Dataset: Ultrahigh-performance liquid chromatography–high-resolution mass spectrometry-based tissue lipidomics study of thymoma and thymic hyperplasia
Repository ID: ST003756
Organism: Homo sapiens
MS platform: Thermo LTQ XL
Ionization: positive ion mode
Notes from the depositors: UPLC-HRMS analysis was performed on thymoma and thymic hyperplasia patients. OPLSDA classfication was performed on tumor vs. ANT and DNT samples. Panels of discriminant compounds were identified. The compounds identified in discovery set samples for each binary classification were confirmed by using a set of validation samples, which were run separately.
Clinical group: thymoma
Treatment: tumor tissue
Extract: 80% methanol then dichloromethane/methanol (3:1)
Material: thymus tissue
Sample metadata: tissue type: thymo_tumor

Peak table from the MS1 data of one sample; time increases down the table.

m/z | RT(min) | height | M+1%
808.632 | 6.26 | 1.7e4 | 43
831.566 | 6.26 | 1.5e4 | -
196.827 | 6.26 | 1.4e4 | -
836.539 | 6.27 | 1.8e4 | -
830.564 | 6.27 | 1.7e4 | -
309.314 | 6.27 | 1.6e4 | -
198.707 | 6.27 | 1.1e4 | -
806.674 | 6.27 | 1.1e4 | -
806.598 | 6.29 | 6.5e4 | 52
807.524 | 6.29 | 1.5e4 | -
201.896 | 6.29 | 1.2e4 | 40
202.148 | 6.29 | 1.2e4 | -
121.122 | 6.30 | 1.3e5 | -
828.547 | 6.30 | 4.4e4 | 45
807.537 | 6.30 | 3.3e4 | -
807.614 | 6.30 | 2.9e4 | -
807.646 | 6.30 | 1.7e4 | -
842.586 | 6.30 | 1.2e4 | -
807.516 | 6.30 | 1.2e4 | -
848.612 | 6.32 | 2.8e4 | 54
820.580 | 6.32 | 2.0e4 | 37
201.645 | 6.32 | 1.9e4 | -
807.658 | 6.32 | 1.1e4 | -
790.538 | 6.33 | 1.1e5 | 43
786.527 | 6.33 | 3.4e4 | -
714.505 | 6.33 | 2.4e4 | -
806.642 | 6.35 | 2.8e4 | -
806.512 | 6.35 | 2.2e4 | -
772.574 | 6.35 | 2.1e4 | -
806.461 | 6.35 | 1.4e4 | 51
806.661 | 6.37 | 1.8e4 | 56
806.680 | 6.37 | 1.3e4 | 60
576.549 | 6.38 | 1.2e5 | 32
806.471 | 6.38 | 1.7e4 | 48
102.091 | 6.40 | 4.9e4 | -
764.541 | 6.40 | 4.7e4 | 42
787.530 | 6.40 | 1.6e4 | -
806.650 | 6.40 | 1.4e4 | -
196.819 | 6.40 | 1.3e4 | 20
1024.675 | 6.41 | 2.7e4 | 57
716.555 | 6.41 | 1.4e4 | 49
790.556 | 6.43 | 4.1e4 | 38
1135.705 | 6.44 | 2.6e4 | 64
660.638 | 6.44 | 1.8e4 | -
691.572 | 6.44 | 1.2e4 | -
884.612 | 6.46 | 2.8e4 | 68
436.340 | 6.46 | 2.7e4 | -
555.544 | 6.49 | 6.1e4 | 30
492.474 | 6.49 | 1.4e4 | -
195.122 | 6.49 | 1.3e4 | -
703.542 | 6.51 | 3.7e4 | -
602.564 | 6.53 | 1.5e4 | 60
773.535 | 6.54 | 3.5e4 | 55
904.587 | 6.56 | 3.9e4 | 54
704.546 | 6.57 | 5.8e4 | -
703.632 | 6.59 | 7.9e4 | -
196.823 | 6.59 | 1.9e4 | -
728.517 | 6.59 | 1.7e4 | -
706.503 | 6.59 | 1.4e4 | -
725.553 | 6.60 | 1.1e5 | 36
703.514 | 6.60 | 1.1e5 | -
766.572 | 6.60 | 1.0e5 | 45
703.693 | 6.60 | 3.6e4 | 40
716.051 | 6.60 | 2.7e4 | -
704.667 | 6.60 | 2.3e4 | -
704.483 | 6.60 | 2.3e4 | -
703.286 | 6.60 | 2.0e4 | -
198.711 | 6.60 | 1.4e4 | -
704.116 | 6.60 | 1.3e4 | 141
703.347 | 6.62 | 2.3e4 | 53
703.810 | 6.62 | 2.2e4 | 48
704.460 | 6.62 | 1.8e4 | 55
703.334 | 6.62 | 1.8e4 | -
704.658 | 6.62 | 1.7e4 | -
703.274 | 6.62 | 1.6e4 | -
703.879 | 6.62 | 1.4e4 | 77
705.749 | 6.62 | 1.3e4 | 51
704.716 | 6.62 | 1.3e4 | 55
704.419 | 6.62 | 1.3e4 | -
730.529 | 6.62 | 1.2e4 | -
156.241 | 6.63 | 6.3e4 | -
706.593 | 6.63 | 5.0e4 | -
156.352 | 6.63 | 4.9e4 | -
196.819 | 6.63 | 2.8e4 | -
705.560 | 6.63 | 2.8e4 | -
703.952 | 6.63 | 1.2e4 | 113
184.073 | 6.63 | 1.2e4 | -
703.298 | 6.63 | 1.2e4 | -
704.273 | 6.63 | 1.2e4 | -
703.904 | 6.63 | 1.2e4 | 80
175.896 | 6.65 | 4.6e4 | 16
196.817 | 6.65 | 2.8e4 | -
176.021 | 6.65 | 2.7e4 | -
708.556 | 6.65 | 2.4e4 | -
704.506 | 6.65 | 2.4e4 | 54
703.897 | 6.65 | 1.8e4 | 73
703.262 | 6.65 | 1.8e4 | 114
1066.353 | 6.65 | 1.6e4 | 87
703.192 | 6.65 | 1.5e4 | 53
704.194 | 6.65 | 1.3e4 | 131
